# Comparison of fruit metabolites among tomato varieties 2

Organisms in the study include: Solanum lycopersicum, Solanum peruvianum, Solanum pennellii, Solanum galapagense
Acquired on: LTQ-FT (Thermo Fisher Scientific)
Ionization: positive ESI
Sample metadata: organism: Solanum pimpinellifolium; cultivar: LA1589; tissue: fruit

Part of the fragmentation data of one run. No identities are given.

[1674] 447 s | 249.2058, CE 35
  173.0323  1.000
  115.0540  0.340
  231.0287  0.097
  117.1093  0.093
  175.1757  0.063
  101.0856  0.051
  189.2348  0.022
  192.9731  0.017
  203.0543  0.013
  133.1602  0.011

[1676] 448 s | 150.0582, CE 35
  133.0244  1.000
  104.0639  0.326
  102.1373  0.010

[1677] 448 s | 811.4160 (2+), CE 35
  736.9431  1.000
  680.2556  0.390
  788.4919  0.242
  722.9984  0.163
  1165.5466  0.151
  680.8835  0.130
  666.2455  0.111
  793.6594  0.080
  1222.5432  0.071
  737.9664  0.051

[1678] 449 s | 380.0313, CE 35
  311.9214  1.000

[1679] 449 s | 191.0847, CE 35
  149.9280  1.000
  173.0744  0.299
  182.0638  0.203
  163.0101  0.145
  146.0694  0.092
  134.9868  0.078
  133.1290  0.059
  161.1133  0.050
  168.0042  0.048
  174.1515  0.042

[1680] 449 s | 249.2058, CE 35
  173.0088  1.000
  115.0185  0.305
  117.0820  0.130
  231.1042  0.088
  101.0151  0.072
  175.1559  0.066
  189.1176  0.022
  133.1134  0.015
  135.0946  0.013
  191.1326  0.012

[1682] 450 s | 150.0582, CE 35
  133.0251  1.000
  104.0338  0.333
  102.0856  0.010

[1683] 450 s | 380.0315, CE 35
  311.9536  1.000

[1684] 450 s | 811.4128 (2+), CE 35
  736.8026  1.000
  680.5601  0.355
  737.5356  0.228
  679.9501  0.182
  1165.4988  0.166
  788.3141  0.147
  666.5011  0.116
  722.8396  0.112
  1164.4867  0.087
  788.9457  0.066

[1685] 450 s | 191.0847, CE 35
  149.9906  1.000
  173.1446  0.451
  182.1995  0.269
  163.0398  0.226
  145.0989  0.112
  168.0238  0.110
  174.1977  0.061
  135.1075  0.057
  148.9953  0.054
  147.1125  0.038

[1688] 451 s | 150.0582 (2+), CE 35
  133.0515  1.000
  104.0537  0.318
  102.1046  0.010

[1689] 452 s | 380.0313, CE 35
  311.9241  1.000

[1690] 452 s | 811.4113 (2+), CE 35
  736.9156  1.000
  680.4958  0.338
  788.5536  0.182
  1165.5133  0.147
  666.1851  0.107
  722.8236  0.106
  679.8071  0.079
  793.6271  0.079
  1164.5280  0.074
  1222.5547  0.069

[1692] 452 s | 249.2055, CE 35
  172.9711  1.000
  115.0493  0.346
  117.1245  0.133
  231.0323  0.100
  174.9950  0.078
  101.0849  0.074
  189.1167  0.022
  203.0478  0.019
  177.0418  0.017
  220.9477  0.017

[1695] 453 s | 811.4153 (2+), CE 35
  736.8270  1.000
  680.2241  0.493
  737.5345  0.268
  1165.5403  0.183
  681.0179  0.166
  788.3123  0.148
  666.2169  0.130
  722.8195  0.091
  1222.5610  0.087
  1066.5126  0.081

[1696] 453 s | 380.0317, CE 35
  311.9142  1.000

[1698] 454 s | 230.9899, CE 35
  185.1399  1.000
  213.0568  0.884
  175.0199  0.269
  156.9152  0.240
  101.9796  0.212
  126.9539  0.187
  199.1599  0.166
  171.1866  0.154
  143.1843  0.140
  216.8430  0.138

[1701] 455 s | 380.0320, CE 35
  311.9586  1.000

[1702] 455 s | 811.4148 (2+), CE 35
  736.7867  1.000
  680.2322  0.525
  737.5375  0.322
  788.4284  0.245
  666.3484  0.198
  1165.5425  0.195
  681.0054  0.169
  722.7786  0.153
  1164.5529  0.098
  1222.5676  0.082

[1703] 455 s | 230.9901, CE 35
  213.1228  1.000
  185.0680  0.424
  187.0651  0.204
  158.9970  0.151
  147.1288  0.151
  214.2530  0.148
  217.0946  0.135
  195.9730  0.134
  167.1974  0.116
  212.1308  0.067

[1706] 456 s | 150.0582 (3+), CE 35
  133.0450  1.000
  104.0742  0.330
  102.0901  0.011

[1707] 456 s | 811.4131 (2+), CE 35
  736.8395  1.000
  680.2346  0.612
  737.5257  0.302
  788.5307  0.233
  1165.4966  0.214
  723.0047  0.185
  680.9583  0.184
  666.2894  0.133
  793.7540  0.113
  1222.5321  0.101

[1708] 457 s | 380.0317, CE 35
  311.9531  1.000
  251.1784  0.011

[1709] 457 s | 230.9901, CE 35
  213.1812  1.000
  126.9539  0.318
  130.0856  0.241
  187.1272  0.210
  175.0972  0.198
  161.1910  0.144
  184.7828  0.117
  171.0884  0.116
  199.2366  0.079
  216.9413  0.064

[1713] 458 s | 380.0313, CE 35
  311.9323  1.000

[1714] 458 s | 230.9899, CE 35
  212.8589  1.000
  143.0240  0.924
  142.1180  0.283
  121.0472  0.214
  168.0780  0.202
  114.0467  0.155

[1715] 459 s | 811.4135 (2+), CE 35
  736.7857  1.000
  680.4785  0.542
  737.4799  0.356
  788.5336  0.214
  1165.4674  0.170
  723.0057  0.164
  666.5596  0.113
  793.6516  0.110
  1164.4955  0.083
  1222.5828  0.083

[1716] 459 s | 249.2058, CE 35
  172.9791  1.000
  115.1375  0.319
  117.1118  0.151
  231.1928  0.106
  175.0616  0.073
  101.0700  0.070
  132.9427  0.027
  203.1898  0.020
  221.1403  0.019
  193.1174  0.016

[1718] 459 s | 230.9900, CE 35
  213.1049  1.000
  187.2315  0.358
  214.1643  0.134
  203.0699  0.122
  184.9379  0.092
  141.0482  0.070
  69.0577  0.056

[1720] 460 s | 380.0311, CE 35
  311.9543  1.000

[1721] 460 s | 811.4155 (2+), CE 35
  736.7619  1.000
  680.2458  0.498
  737.4536  0.344
  788.4932  0.242
  1165.5745  0.183
  681.0240  0.170
  666.5126  0.139
  1164.6086  0.134
  722.7120  0.120
  793.7416  0.085

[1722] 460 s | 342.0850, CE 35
  274.0814  1.000
  150.1054  0.563
  309.9793  0.344
  133.1122  0.154
  144.1693  0.147
  324.1777  0.113
  289.1647  0.044
  297.2670  0.038
  314.0755  0.030
  255.1196  0.027

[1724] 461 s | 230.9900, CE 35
  213.2178  1.000
  70.0947  0.201
  185.2319  0.124
  127.1290  0.110
  195.1151  0.097
  174.9249  0.065
  214.0481  0.060
  149.1408  0.050
  128.9059  0.045

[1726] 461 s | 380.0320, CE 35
  311.9261  1.000

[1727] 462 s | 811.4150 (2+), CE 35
  737.2088  1.000
  680.3979  0.562
  736.5767  0.340
  1165.5380  0.168
  722.8978  0.154
  788.2974  0.150
  1164.6685  0.130
  666.2402  0.128
  793.6265  0.108
  1066.5648  0.074

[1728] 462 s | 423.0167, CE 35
  404.9985  1.000
  317.0672  0.133
  360.9648  0.099
  327.0377  0.094
  358.6887  0.073
  387.0632  0.055
  342.8912  0.045
  363.0792  0.035
  312.8391  0.023
  231.0327  0.023

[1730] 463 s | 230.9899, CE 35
  213.2016  1.000
  215.2269  0.825
  120.9750  0.458
  214.0275  0.417
  169.9205  0.278
  143.0722  0.182
  97.0082  0.093

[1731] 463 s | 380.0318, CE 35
  311.9315  1.000
  251.2074  0.011

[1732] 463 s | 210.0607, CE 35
  192.9266  1.000
  175.0474  0.051

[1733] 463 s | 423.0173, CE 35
  404.9143  1.000
  361.1277  0.099
  327.1343  0.079
  316.9376  0.071
  230.9751  0.042
  358.7062  0.041
  387.1053  0.027
  249.2083  0.025
  363.0953  0.023
  255.1705  0.017

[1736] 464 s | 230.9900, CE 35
  214.2330  1.000
  213.0405  0.696
  145.0016  0.317
  203.1750  0.278
  185.1533  0.131
  144.1015  0.103

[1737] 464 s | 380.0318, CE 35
  311.9376  1.000
  251.0815  0.010

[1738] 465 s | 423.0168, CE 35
  404.9814  1.000
  387.0306  0.098
  361.0319  0.080
  317.0618  0.059
  358.7829  0.049
  318.9644  0.045
  327.2168  0.042
  330.8394  0.038
  355.0938  0.033
  362.9820  0.030

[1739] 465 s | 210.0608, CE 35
  193.0114  1.000
  175.0238  0.057

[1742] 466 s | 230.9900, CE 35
  213.0159  1.000
  186.0647  0.231
  199.0587  0.193
  215.2439  0.183
  149.1904  0.166
  131.0308  0.137
  148.1274  0.135
  143.1432  0.099
  184.9152  0.071

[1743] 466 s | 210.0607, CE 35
  192.9068  1.000
  175.0117  0.055

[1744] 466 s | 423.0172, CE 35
  405.0743  1.000
  316.9760  0.142
  327.0380  0.129
  361.0556  0.092
  404.4520  0.076
  342.7975  0.059
  387.0332  0.059
  271.2596  0.036
  414.2757  0.032
  354.0627  0.029

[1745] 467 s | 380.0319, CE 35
  311.9006  1.000

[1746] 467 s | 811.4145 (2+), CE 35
  736.7518  1.000
  680.2325  0.487
  737.5032  0.340
  1165.5297  0.182
  788.4091  0.153
  722.7538  0.144
  681.0439  0.136
  666.1670  0.129
  793.6700  0.085
  1222.6060  0.084

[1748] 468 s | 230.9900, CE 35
  213.2236  1.000
  185.1963  0.528
  199.2211  0.375
  211.9072  0.355
  116.0683  0.308
  214.0526  0.185
  141.0084  0.158

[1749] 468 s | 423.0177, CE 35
  404.9776  1.000
  327.0544  0.101
  358.7370  0.055
  230.9994  0.035
  386.9006  0.033
  318.9723  0.031
  316.9240  0.030
  362.7020  0.029
  378.3823  0.027
  249.1367  0.025

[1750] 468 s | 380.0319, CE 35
  311.9549  1.000

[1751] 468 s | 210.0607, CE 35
  192.9631  1.000
  175.0049  0.050

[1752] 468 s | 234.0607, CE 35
  216.1317  1.000
  188.0992  0.153
  191.1689  0.131
  205.9751  0.128
  83.9592  0.127
  134.9066  0.111
  163.1584  0.090
  217.2266  0.066
  148.1832  0.059
  144.9243  0.050

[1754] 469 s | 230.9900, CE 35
  127.0585  1.000
  213.2324  0.943
  141.0261  0.245
  180.9635  0.161

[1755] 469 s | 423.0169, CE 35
  405.0585  1.000
  316.9992  0.085
  342.9052  0.084
  327.1446  0.077
  360.9688  0.062
  333.0544  0.050
  358.7678  0.036
  231.1293  0.029
  378.0361  0.029
  299.1679  0.028

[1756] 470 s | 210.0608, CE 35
  192.9049  1.000
  175.0702  0.053

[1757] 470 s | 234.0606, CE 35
  216.1461  1.000
  188.1642  0.858
  104.1422  0.524
  215.2105  0.351
  187.0226  0.309
  216.9854  0.242
  156.0697  0.232
  177.1763  0.156
  86.0494  0.126
  147.8675  0.110

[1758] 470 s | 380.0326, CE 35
  311.9434  1.000

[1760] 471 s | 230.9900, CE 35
  213.2028  1.000
  183.0648  0.301
  147.1152  0.275
  189.0044  0.232
  86.0435  0.179
  201.8009  0.161
